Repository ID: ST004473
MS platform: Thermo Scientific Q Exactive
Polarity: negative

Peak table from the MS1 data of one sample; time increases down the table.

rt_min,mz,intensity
2.81,107.036,4.5e4
2.82,254.882,1.8e5
2.82,336.899,1.1e5
2.82,122.025,7.0e4
2.82,100.004,6.6e4
2.82,94.951,6.6e4
2.82,84.009,6.3e4
2.82,116.051,5.8e4
2.82,188.035,4.2e4
2.83,885.550,2.0e5
2.83,514.284,8.0e4
2.83,146.061,7.9e4
2.83,128.072,5.6e4
2.83,121.072,4.4e4
2.83,401.041,3.9e4
2.83,101.981,3.8e4
2.84,155.083,5.7e4
2.84,165.019,5.6e4
2.84,113.061,5.1e4
2.86,80.940,5.3e4
2.86,176.984,3.8e4
2.87,143.991,5.1e4
2.87,272.884,4.8e4
2.87,857.519,4.0e4
2.88,209.046,9.8e4
2.88,180.842,5.1e4
2.88,339.928,4.2e4
2.88,425.276,3.7e4
2.89,108.046,5.9e4
2.89,357.062,5.7e4
2.92,393.278,2.9e5
2.92,251.013,6.4e4
2.93,365.247,3.8e5
2.93,138.876,1.4e5
2.93,192.067,4.1e4
2.94,766.540,1.2e5
2.94,762.509,9.0e4
2.94,346.091,7.2e4
2.94,327.077,6.8e4
2.94,309.102,5.8e4
2.94,182.825,5.4e4
2.94,114.896,4.2e4
2.95,70.946,2.1e5
2.95,72.943,1.7e5
2.95,140.976,1.7e5
2.95,142.973,1.6e5
2.95,195.976,1.6e5
2.95,193.979,1.3e5
2.95,197.973,8.4e4
2.95,738.508,7.1e4
2.95,92.025,7.1e4
2.95,97.965,5.4e4
2.95,87.973,5.3e4
2.95,144.970,5.3e4
2.95,116.004,4.8e4
2.95,206.082,4.2e4
2.95,197.958,4.0e4
2.95,123.045,3.7e4
2.96,330.919,4.1e5
2.96,258.921,2.9e5
2.96,71.014,1.9e5
2.96,198.954,1.6e5
2.96,276.932,1.2e5
2.96,128.999,1.0e5
2.96,242.176,1.0e5
2.96,329.923,9.7e4
2.96,252.942,7.8e4
2.96,816.533,6.5e4
2.96,171.056,6.2e4
2.96,158.127,5.2e4
2.96,200.932,4.1e4
2.96,222.991,4.1e4
2.96,198.935,3.9e4
2.96,226.145,3.6e4
2.97,96.922,2.9e5
2.97,138.876,1.7e5
2.97,172.040,1.6e5
2.97,276.978,1.5e5
2.97,241.031,1.2e5
2.97,108.902,9.3e4
2.97,311.912,9.0e4
2.97,132.954,8.7e4
2.97,300.968,8.5e4
2.97,840.577,7.4e4
2.97,257.925,7.1e4
2.97,183.103,7.0e4
2.97,130.996,6.7e4
2.97,149.024,6.6e4
2.97,224.068,6.5e4
2.97,195.033,5.7e4
2.97,278.975,5.5e4
2.97,844.564,5.3e4
2.97,864.577,4.6e4
2.97,259.921,4.6e4
2.97,138.890,4.0e4
2.97,816.576,4.0e4
2.97,243.028,3.9e4
2.97,141.046,3.7e4
2.97,157.976,3.7e4
2.98,98.967,4.1e5
2.98,312.909,3.4e5
2.98,115.004,2.8e5
2.98,173.004,2.4e5
2.98,130.957,2.4e5
2.98,132.900,2.3e5
2.98,88.004,1.2e5
2.98,204.015,1.1e5
2.98,130.015,9.8e4
2.98,175.001,8.9e4
2.98,110.899,7.8e4
2.98,868.608,5.6e4
2.98,197.808,5.4e4
2.98,214.988,4.4e4
2.98,221.053,3.7e4
2.99,242.104,6.4e4
2.99,133.014,5.9e4
2.99,140.873,5.9e4
3.00,150.887,1.7e5
3.00,166.835,6.7e4
3.00,212.929,5.1e4
3.00,131.071,5.0e4
3.00,225.026,4.9e4
3.00,212.840,4.1e4
3.02,209.934,2.4e5
3.02,162.842,1.9e5
3.02,164.839,1.7e5
3.02,152.884,1.7e5
3.02,119.035,9.1e4
3.02,220.971,7.0e4
3.02,154.881,5.4e4
3.03,250.982,3.7e5
3.03,268.801,1.3e5
3.03,182.930,8.0e4
3.03,270.798,7.1e4
3.03,266.804,6.6e4
3.03,166.837,5.2e4
3.03,195.906,4.6e4
3.03,116.035,4.4e4
3.04,164.838,6.6e4
3.05,194.906,3.2e5
3.05,166.984,1.4e5
3.05,132.868,3.7e4
3.06,232.925,2.8e5
3.06,74.962,1.7e5
3.06,209.949,1.1e5
3.07,254.882,2.8e5
3.07,252.884,2.7e5
3.07,286.912,2.6e5
3.07,252.979,1.4e5
3.07,142.020,1.0e5
3.07,236.953,6.0e4
3.07,296.929,4.3e4
3.08,288.909,1.2e5
3.08,189.861,6.7e4
3.08,125.036,5.3e4
3.08,263.097,5.2e4
3.08,233.924,4.3e4
3.08,287.912,4.0e4
3.08,191.859,4.0e4
3.09,123.902,9.7e4
3.09,118.970,8.0e4
3.09,294.931,4.3e4
3.10,235.954,3.3e5
3.10,142.996,3.6e4
3.11,151.061,5.7e4
3.11,278.001,5.6e4
3.11,293.029,5.6e4
3.11,330.862,4.0e4
3.11,217.003,3.9e4
3.12,138.876,1.1e5
3.12,132.921,4.3e4
3.12,173.957,3.9e4
3.12,130.135,3.8e4
3.13,105.038,2.7e5
3.13,157.997,1.8e5
3.13,95.010,7.3e4
3.13,125.900,4.8e4
3.14,116.973,2.3e5
3.15,118.041,1.1e5
3.16,138.876,1.1e5
3.16,156.991,1.0e5
3.16,130.040,3.7e4
3.17,167.066,1.5e5
3.17,149.055,6.0e4
3.17,200.889,4.2e4
3.17,313.931,3.8e4
3.18,157.998,4.3e5
3.18,76.959,7.1e4
3.18,85.974,3.7e4
3.19,108.996,3.1e5
3.19,122.025,5.0e4
3.20,113.022,1.3e5
3.20,196.994,1.2e5
3.20,169.017,6.8e4
3.20,215.010,6.4e4
3.20,198.892,5.7e4
3.20,120.020,5.4e4
3.21,172.958,3.9e5
3.21,154.948,2.5e5
3.21,96.977,1.7e5
3.21,138.876,1.1e5
3.21,241.073,7.0e4
3.21,227.087,6.3e4
3.21,130.061,6.3e4
3.21,100.986,5.5e4
3.21,180.926,4.9e4
3.21,88.978,4.2e4
3.21,195.089,4.1e4
3.21,232.979,3.8e4
3.22,176.984,5.4e4
3.23,156.965,4.5e4
3.24,113.024,7.0e4
3.24,181.009,6.8e4
3.26,95.010,7.7e4
3.28,96.985,4.6e4
3.29,157.053,1.6e5
3.30,94.951,7.7e4
3.31,158.123,3.2e5
3.32,95.010,6.9e4
3.33,163.040,3.6e5
3.33,190.087,2.0e5
3.34,116.080,4.0e4
3.34,165.078,3.9e4
3.35,188.018,8.7e4
3.35,157.077,3.7e4
3.36,156.065,1.6e5
3.37,106.041,3.6e5
3.37,120.017,7.7e4
3.37,309.175,6.1e4
3.37,91.030,5.2e4
3.37,72.993,4.1e4
3.37,105.046,4.0e4
3.38,156.046,1.4e5
3.38,159.001,1.0e5
3.38,361.065,6.9e4
3.38,72.009,4.2e4
3.40,157.053,2.3e5
3.40,159.000,1.2e5
3.40,169.041,6.1e4
3.41,159.058,3.3e5
3.41,145.042,5.5e4
3.42,160.065,1.7e5
3.42,132.045,1.2e5
3.43,131.070,3.3e5
3.43,130.113,4.6e4
3.43,299.202,4.2e4
3.43,176.072,2.9e5
3.43,130.019,4.0e4
3.43,337.312,4.0e4
3.44,311.296,1.1e5
3.44,188.952,6.3e4
3.44,655.552,4.9e4
3.44,343.285,4.2e4
3.45,200.047,5.2e4
3.46,279.233,3.1e5
3.46,257.240,1.1e5
3.46,218.082,1.1e5
3.46,169.077,1.1e5
3.46,247.120,3.8e4
3.47,215.083,7.6e4
3.48,144.101,1.6e5
3.48,248.998,1.2e5
3.48,442.333,8.3e4
3.48,176.035,4.4e4
3.48,158.090,4.2e4
3.49,87.003,4.3e4
3.49,146.050,3.7e4
3.50,144.100,2.1e5
3.50,283.416,8.1e4
3.50,158.084,6.4e4
3.50,316.880,4.7e4
3.51,143.991,1.8e5
3.51,146.061,1.1e5
3.51,159.128,9.6e4
3.51,447.135,6.3e4
3.52,267.233,1.7e5
3.52,300.968,5.3e4
3.52,297.280,4.7e4
3.53,92.051,1.4e5
3.53,160.061,4.4e4
3.54,164.035,3.1e5
3.54,255.105,1.3e5
3.54,120.045,8.0e4
3.55,414.302,1.2e5
3.55,351.221,3.6e4
3.56,255.362,1.5e5
3.56,315.254,8.9e4
3.56,211.036,5.2e4
3.56,221.082,3.6e4
3.57,239.202,1.0e5
3.57,425.364,4.7e4
3.58,143.990,1.6e5
3.58,181.018,8.8e4
3.58,283.113,7.5e4
3.58,94.951,5.8e4
3.58,197.097,4.1e4
3.59,314.130,7.1e4
3.60,312.909,2.3e5
3.60,137.987,7.0e4
3.60,388.878,4.2e4
3.60,369.301,4.1e4
3.62,264.009,2.0e5
3.62,236.106,7.9e4
3.62,221.155,7.0e4
3.62,406.168,6.2e4
3.62,259.921,4.7e4
3.62,397.333,4.5e4
3.62,95.010,4.3e4
3.63,255.364,1.3e5
3.64,329.153,7.9e4
3.64,257.925,7.5e4
3.64,90.035,4.6e4
3.65,152.884,7.2e4
3.65,133.077,3.9e4
3.67,249.052,3.0e5
3.69,118.030,1.4e5
3.69,257.240,1.2e5
3.69,118.005,4.9e4
3.69,119.035,4.3e4
3.71,311.912,6.4e4
3.73,160.954,5.7e4
3.73,139.076,3.6e4
3.74,257.240,1.2e5
3.74,225.186,1.1e5
3.75,219.175,3.4e5
3.75,186.104,1.5e5
3.75,183.066,9.3e4
3.75,683.584,6.2e4
3.75,383.317,3.7e4
3.76,213.186,1.7e5
3.77,191.108,8.6e4
3.77,459.327,3.6e4
3.78,248.973,2.0e5
3.78,159.128,4.0e4
3.80,181.077,8.3e4
3.81,115.007,7.1e4
3.83,158.125,3.1e5
3.83,179.035,1.2e5
3.83,276.932,9.2e4
3.83,153.031,4.7e4
3.84,165.041,1.2e5
3.84,242.221,1.2e5
3.84,239.060,1.2e5
3.85,121.944,1.4e5
3.85,145.087,8.8e4
3.85,105.979,8.1e4
3.85,313.079,5.0e4
3.85,357.938,4.5e4
3.86,223.029,1.1e5
3.86,341.270,4.2e4
3.87,87.003,4.1e4
3.88,241.073,1.1e5
3.88,95.010,5.1e4
3.89,134.025,1.1e5
3.89,182.046,9.3e4
3.89,339.927,6.4e4
3.90,157.998,2.6e5
3.90,205.160,9.6e4
3.90,395.390,3.8e4
3.91,396.349,1.5e5
3.91,81.046,1.5e5
3.91,119.035,3.7e4
3.91,163.113,3.6e4
3.92,121.041,6.6e4
3.94,95.025,3.7e5
3.94,258.921,2.7e5
3.94,213.015,7.7e4
3.94,143.061,7.1e4
3.94,107.050,6.7e4
3.94,158.956,5.7e4
3.94,391.289,5.7e4
3.94,298.247,5.0e4
3.94,339.327,4.4e4
3.95,159.056,3.9e5
3.95,330.919,3.3e5
3.95,141.011,8.3e4
3.95,328.110,4.4e4
3.96,167.061,3.4e5
3.97,162.056,2.2e5
3.97,108.022,7.7e4
3.97,94.951,4.5e4
3.98,297.244,2.6e5
3.98,332.916,1.3e5
3.98,401.088,1.0e5
3.98,331.919,8.1e4
3.98,329.923,7.9e4
3.98,214.109,6.3e4
3.98,133.992,5.6e4
3.98,249.088,5.3e4
3.98,117.929,5.0e4
3.98,152.002,4.7e4
3.98,309.280,4.0e4
3.99,421.227,2.2e5
3.99,293.180,2.2e5
3.99,173.004,2.0e5
3.99,309.175,1.4e5
3.99,203.083,1.3e5
3.99,181.992,1.0e5
3.99,187.098,1.0e5
3.99,367.358,8.2e4
